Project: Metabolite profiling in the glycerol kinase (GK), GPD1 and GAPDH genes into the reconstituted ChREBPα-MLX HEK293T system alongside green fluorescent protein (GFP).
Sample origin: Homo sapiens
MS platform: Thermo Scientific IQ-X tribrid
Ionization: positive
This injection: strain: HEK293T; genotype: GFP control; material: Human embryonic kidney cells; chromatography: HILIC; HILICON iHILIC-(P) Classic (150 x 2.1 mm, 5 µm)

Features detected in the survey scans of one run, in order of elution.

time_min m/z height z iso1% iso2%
7.74 168.044 1.3e5 - - -
7.74 115.123 1.0e5 - - -
7.74 347.193 1.0e5 - - -
7.74 177.124 9.7e4 - - -
7.74 190.108 7.4e4 - - -
7.76 473.121 3.2e5 1 16 -
7.79 405.210 3.3e5 1 16 -
7.79 176.056 2.1e5 - - -
7.79 246.145 9.1e4 - - -
7.79 158.045 8.7e4 - - -
7.81 190.119 3.7e5 - - -
7.81 220.082 1.3e5 - - -
7.81 391.183 9.8e4 - - -
7.81 369.225 6.4e4 - - -
7.81 472.266 3.5e4 - - -
7.84 72.044 6.1e5 - - -
7.84 116.034 5.4e5 - - -
7.84 88.039 4.7e5 - - -
7.84 104.067 3.2e5 - - -
7.84 132.066 1.6e5 - - -
7.84 242.078 1.2e5 - - -
7.84 74.024 7.6e4 - - -
7.84 214.012 7.2e4 - - -
7.84 488.140 4.0e4 - - -
7.84 96.045 4.0e4 - - -
7.84 293.098 3.8e4 - - -
7.84 100.039 3.8e4 - - -
7.84 510.160 3.8e4 - - -
7.86 346.048 6.1e5 1 7 12
7.86 470.145 4.5e5 1 21 -
7.86 298.097 1.8e5 - - -
7.86 99.055 1.8e5 - - -
7.86 359.193 1.5e5 - - -
7.86 256.058 8.9e4 - - -
7.86 329.146 8.2e4 - - -
7.86 115.050 5.7e4 - - -
7.86 288.120 4.5e4 - - -
7.86 79.042 4.1e4 - - -
7.86 104.351 4.0e4 - - -
7.86 103.791 3.5e4 - - -
7.86 138.066 3.5e4 - - -
7.89 275.053 5.0e5 - - -
7.89 310.114 4.6e5 1 15 -
7.89 144.066 4.3e5 - - -
7.89 361.102 4.2e5 - - -
7.89 194.085 2.9e5 - - -
7.89 204.087 2.5e5 - - -
7.89 105.068 2.3e5 - - -
7.89 315.159 2.1e5 - - -
7.89 950.823 1.9e5 3 113 -
7.89 80.050 1.8e5 - - -
7.89 81.045 1.6e5 - - -
7.89 329.194 1.5e5 - - -
7.89 387.154 1.4e5 - - -
7.89 312.025 1.3e5 - - -
7.89 114.055 1.1e5 - - -
7.89 286.151 1.0e5 - - -
7.89 126.055 9.0e4 - - -
7.89 176.103 8.9e4 - - -
7.89 98.060 8.2e4 - - -
7.89 341.219 7.6e4 - - -
7.89 70.037 7.5e4 - - -
7.89 761.590 6.2e4 - - -
7.89 296.051 6.2e4 - - -
7.89 786.601 5.9e4 - - -
7.89 343.165 5.6e4 - - -
7.89 401.215 5.2e4 - - -
7.89 123.079 4.7e4 - - -
7.89 306.077 4.6e4 - - -
7.89 195.123 4.5e4 - - -
7.89 337.118 4.2e4 - - -
7.89 166.073 3.9e4 - - -
7.91 132.080 4.2e5 - - -
7.91 266.124 3.4e5 - - -
7.91 131.082 3.1e5 - - -
7.91 377.204 3.1e5 - - -
7.91 950.712 2.2e5 3 92 -
7.91 249.109 2.1e5 - - -
7.91 355.235 1.9e5 - - -
7.91 164.056 1.6e5 - - -
7.91 950.600 1.4e5 3 129 -
7.91 362.085 1.1e5 - - -
7.91 301.188 1.1e5 - - -
7.91 250.051 9.2e4 - - -
7.91 170.093 8.6e4 - - -
7.91 296.067 7.4e4 - - -
7.91 589.284 7.2e4 - - -
7.91 116.073 6.6e4 - - -
7.91 180.062 6.4e4 - - -
7.91 97.040 4.1e4 - - -
7.91 113.071 3.6e4 - - -
7.94 192.033 6.7e5 - - -
7.94 101.060 4.8e5 - - -
7.94 304.162 4.5e5 - - -
7.94 152.049 4.0e5 - - -
7.94 246.182 2.5e5 - - -
7.94 219.098 2.3e5 - - -
7.94 271.104 1.2e5 - - -
7.94 234.020 1.2e5 - - -
7.94 246.080 9.1e4 - - -
